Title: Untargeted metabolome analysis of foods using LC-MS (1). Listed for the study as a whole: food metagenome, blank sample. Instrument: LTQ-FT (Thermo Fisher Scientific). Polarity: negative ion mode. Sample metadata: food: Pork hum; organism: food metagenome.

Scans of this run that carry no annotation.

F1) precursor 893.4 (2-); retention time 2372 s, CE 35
ProductMz I
695.1 89
708.2 116
717.2 457
813.6 42
820.7 56
822.7 258
829.8 251
835.8 208
836.6 83
844.7 1000
845.6 95
862.7 77
871.6 210
878.6 127
1707.7 50
1708.7 44

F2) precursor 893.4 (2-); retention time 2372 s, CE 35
ProductMz I
695.2 69
708.3 68
717.2 362
718.1 62
807.7 45
822.8 192
829.8 220
830.6 55
835.4 61
836.2 219
844.7 1000
845.6 259
862.7 57
871.7 204
878.7 159
1707.8 45
1708.8 48

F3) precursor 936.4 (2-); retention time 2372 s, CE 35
ProductMz I
649.5 49
658.5 211
862.2 94
879.2 156
888.7 42
897.5 134
905.4 172
906.1 69
910.8 667
911.6 91
914.6 345
919.4 1000
920.1 682

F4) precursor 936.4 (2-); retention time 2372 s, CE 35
ProductMz I
649.5 55
658.4 130
861.9 78
879.1 80
888.6 49
897.5 89
904.4 68
905.4 147
910.7 520
914.4 293
917.8 43
918.8 160
919.6 1000

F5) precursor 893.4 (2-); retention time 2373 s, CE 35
ProductMz I
695.2 78
707.9 51
708.6 74
717.0 223
717.7 223
822.7 198
829.5 168
830.2 189
835.9 176
836.7 66
844.7 1000
845.6 269
863.3 84
871.3 116
872.1 192
878.6 145
884.7 44
1707.8 47
1708.7 48

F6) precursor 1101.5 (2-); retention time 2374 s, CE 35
ProductMz I
942.5 85
943.1 82
960.2 88
1029.3 70
1035.1 81
1042.3 180
1043.9 244
1044.5 175
1051.2 102
1061.5 75
1062.4 179
1068.8 132
1070.8 562
1075.3 105
1077.6 236
1078.3 211
1079.5 215
1080.1 196
1083.9 1000
1084.6 389
1086.7 389
1160.5 121

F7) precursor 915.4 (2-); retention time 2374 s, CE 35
ProductMz I
695.4 47
717.2 281
809.0 110
829.7 70
835.9 73
842.9 130
843.6 60
844.7 197
848.8 203
849.6 151
851.7 197
857.8 582
858.5 291
866.7 1000
867.5 45
884.6 77
891.6 113
893.7 134
897.3 76
898.3 144
900.5 98
901.2 60

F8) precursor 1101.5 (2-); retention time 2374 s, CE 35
ProductMz I
942.5 117
1022.1 60
1024.5 73
1035.7 82
1042.3 138
1044.1 319
1046.7 70
1051.2 80
1055.4 51
1059.8 52
1061.9 130
1068.9 120
1070.6 440
1074.8 103
1077.5 316
1078.2 86
1079.5 209
1083.8 1000
1084.5 88
1086.6 295
1160.5 112
1639.6 54

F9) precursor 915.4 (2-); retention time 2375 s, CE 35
ProductMz I
708.1 58
717.1 267
809.0 194
836.1 96
840.1 55
842.7 221
844.6 189
848.4 68
849.1 259
851.5 232
852.1 56
857.5 284
858.2 724
866.5 1000
882.9 61
891.4 79
892.2 52
893.6 175
896.8 54
897.7 87
900.6 142
1751.6 61

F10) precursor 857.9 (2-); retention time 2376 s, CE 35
ProductMz I
686.1 67
695.2 164
703.9 46
707.9 83
708.6 85
717.0 530
717.6 150
763.0 42
778.3 42
787.0 143
787.6 67
800.0 129
800.7 170
809.2 1000
827.2 149
836.1 290
839.3 56
840.1 105
1636.7 141
1637.8 52

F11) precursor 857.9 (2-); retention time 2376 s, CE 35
ProductMz I
686.3 45
695.1 141
708.3 231
717.1 722
765.7 44
787.2 207
788.0 46
791.0 43
800.3 332
801.1 56
809.2 1000
810.1 157
827.6 162
836.2 385
837.0 42
840.4 124
1370.6 45
1636.7 102
1637.8 130
1638.9 50

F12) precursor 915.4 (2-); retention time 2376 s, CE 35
ProductMz I
708.1 87
716.9 242
717.6 52
809.1 167
820.7 48
829.4 50
835.4 56
836.1 67
842.7 312
844.5 144
849.0 357
851.6 298
857.8 835
858.6 80
866.6 1000
884.6 83
888.9 55
891.6 116
893.3 161
897.3 94
898.1 60
900.5 169

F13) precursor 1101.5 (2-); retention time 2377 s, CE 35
ProductMz I
942.7 212
1008.6 84
1024.4 84
1029.5 84
1035.4 125
1042.4 161
1043.9 209
1044.6 212
1051.2 160
1056.2 86
1061.7 231
1062.6 120
1069.2 107
1070.5 370
1071.1 371
1074.9 147
1077.9 517
1079.7 483
1083.8 1000
1084.5 423
1087.0 225
1160.6 117

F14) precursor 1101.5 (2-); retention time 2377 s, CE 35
ProductMz I
563.4 56
942.5 116
1008.6 62
1024.4 108
1033.1 63
1035.2 97
1039.9 59
1042.2 122
1044.0 289
1055.7 86
1061.6 168
1062.5 61
1068.8 177
1070.5 301
1071.1 128
1074.7 123
1077.6 408
1079.5 384
1083.6 1000
1084.6 100
1086.6 186
1160.6 120

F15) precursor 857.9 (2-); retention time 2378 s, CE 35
ProductMz I
686.1 87
695.0 126
708.2 257
717.1 719
725.9 76
757.1 73
787.0 157
787.6 76
800.3 314
809.2 1000
827.1 176
836.1 363
839.8 61
840.7 57
842.9 50
1592.7 41
1619.8 60
1636.7 121
1637.7 105

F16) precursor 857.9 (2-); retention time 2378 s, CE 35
ProductMz I
686.1 48
695.1 205
708.2 180
717.2 707
718.0 64
757.2 42
766.1 56
778.3 50
787.2 260
800.3 278
801.2 58
809.3 1000
827.1 109
828.0 41
836.1 303
840.5 42
848.8 40
1636.8 102
1637.7 53

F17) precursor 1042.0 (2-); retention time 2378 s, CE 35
ProductMz I
744.3 62
941.3 77
966.2 58
979.2 51
982.9 117
988.0 98
988.7 124
991.5 77
992.1 59
998.2 145
1001.2 114
1005.3 68
1010.3 388
1011.5 314
1018.4 70
1020.3 1000
1021.5 52
1023.9 61
1024.6 161
1027.4 179
1321.7 48
1968.9 48

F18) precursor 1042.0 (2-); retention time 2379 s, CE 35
ProductMz I
744.3 111
925.2 77
941.1 124
943.4 86
975.7 99
982.7 135
988.2 201
989.2 83
991.6 184
997.9 151
1001.0 102
1005.1 104
1010.1 445
1011.0 308
1011.6 229
1017.9 88
1020.0 1000
1020.7 339
1023.8 337
1024.7 107
1027.1 161
1321.7 82

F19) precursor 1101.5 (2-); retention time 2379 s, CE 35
ProductMz I
942.6 128
960.4 48
1024.1 53
1035.1 49
1042.3 110
1044.2 287
1051.2 76
1055.6 44
1061.8 105
1062.5 91
1064.8 58
1068.8 146
1070.8 537
1074.8 85
1075.6 70
1077.8 329
1079.7 303
1083.3 120
1084.2 1000
1085.1 59
1086.7 214
1160.6 74

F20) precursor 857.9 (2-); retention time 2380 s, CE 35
ProductMz I
686.1 85
694.9 130
695.6 47
704.1 48
708.2 255
717.1 857
726.0 67
757.1 66
778.3 70
787.2 281
800.3 311
809.0 1000
809.6 259
827.2 143
835.9 280
836.6 108
840.3 62
1435.8 43
1452.8 45
1619.8 43
1636.7 117
1637.8 57

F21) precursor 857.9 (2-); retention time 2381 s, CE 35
ProductMz I
686.1 88
695.2 156
708.0 126
708.6 143
717.1 776
718.1 44
726.1 82
756.9 57
787.2 351
794.2 53
800.2 314
801.0 57
809.2 1000
810.1 130
827.3 143
836.1 358
840.3 102
849.1 67
1636.7 119
1637.8 90

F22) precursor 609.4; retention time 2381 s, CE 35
ProductMz I
212.2 53
269.2 547
313.2 62
450.4 161
494.4 58
565.4 1000

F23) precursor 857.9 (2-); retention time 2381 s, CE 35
ProductMz I
686.1 52
695.2 143
708.0 65
708.6 178
717.2 602
718.0 111
726.3 58
757.2 75
778.3 60
787.2 199
800.3 252
801.1 152
809.2 1000
810.1 144
827.0 52
827.8 99
836.2 398
837.1 56
840.5 65
849.2 121
1636.8 98
1637.7 77

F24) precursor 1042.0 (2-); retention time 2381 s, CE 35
ProductMz I
744.4 154
940.8 138
966.1 120
975.7 329
979.5 156
982.8 213
984.3 271
988.0 266
988.8 268
991.8 273
1001.4 257
1002.4 140
1005.3 243
1010.3 1000
1011.0 486
1011.7 465
1018.3 247
1019.9 1000
1020.6 977
1023.9 705
1024.7 410
1027.2 370

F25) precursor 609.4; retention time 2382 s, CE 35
ProductMz I
212.1 63
269.2 558
313.2 60
450.4 130
494.4 58
565.4 1000

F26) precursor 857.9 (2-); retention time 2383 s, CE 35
ProductMz I
695.2 156
695.9 45
707.9 80
708.6 149
717.0 455
717.6 373
726.6 52
757.0 61
787.0 133
787.8 125
800.3 269
801.2 84
809.2 1000
810.2 168
827.6 89
836.2 394
837.1 56
840.6 67
849.1 89
1636.8 79
1637.8 80
1638.9 51

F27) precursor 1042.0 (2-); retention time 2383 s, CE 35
ProductMz I
925.1 74
975.4 392
979.1 105
982.7 122
984.2 139
988.3 204
989.1 110
991.8 83
997.8 115
998.5 146
1001.3 173
1005.2 88
1009.4 116
1010.3 443
1011.2 350
1012.0 83
1018.2 229
1020.3 1000
1021.1 99
1023.8 351
1024.5 288
1027.0 122

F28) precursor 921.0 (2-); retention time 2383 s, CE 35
ProductMz I
340.4 100
468.3 520
718.2 115
750.5 305
751.1 202
848.3 99
889.8 405
890.6 117
898.7 349
899.6 116
900.6 363
901.6 151
902.8 393
903.7 452
904.7 105
912.6 114
1258.7 256
1259.7 217
1355.7 1000
1356.7 634
1357.8 128
1501.7 140

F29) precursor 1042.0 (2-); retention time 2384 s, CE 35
ProductMz I
744.3 76
867.0 80
924.8 193
960.3 80
966.2 138
969.2 100
975.1 368
975.7 215
984.2 252
988.2 281
991.6 68
998.1 162
1001.1 154
1004.9 102
1010.2 436
1011.2 394
1017.8 186
1020.1 1000
1023.5 669
1024.3 635
1026.8 199
1321.5 79

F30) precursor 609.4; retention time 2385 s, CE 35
ProductMz I
269.2 555
313.2 60
450.4 127
494.5 62
565.5 1000
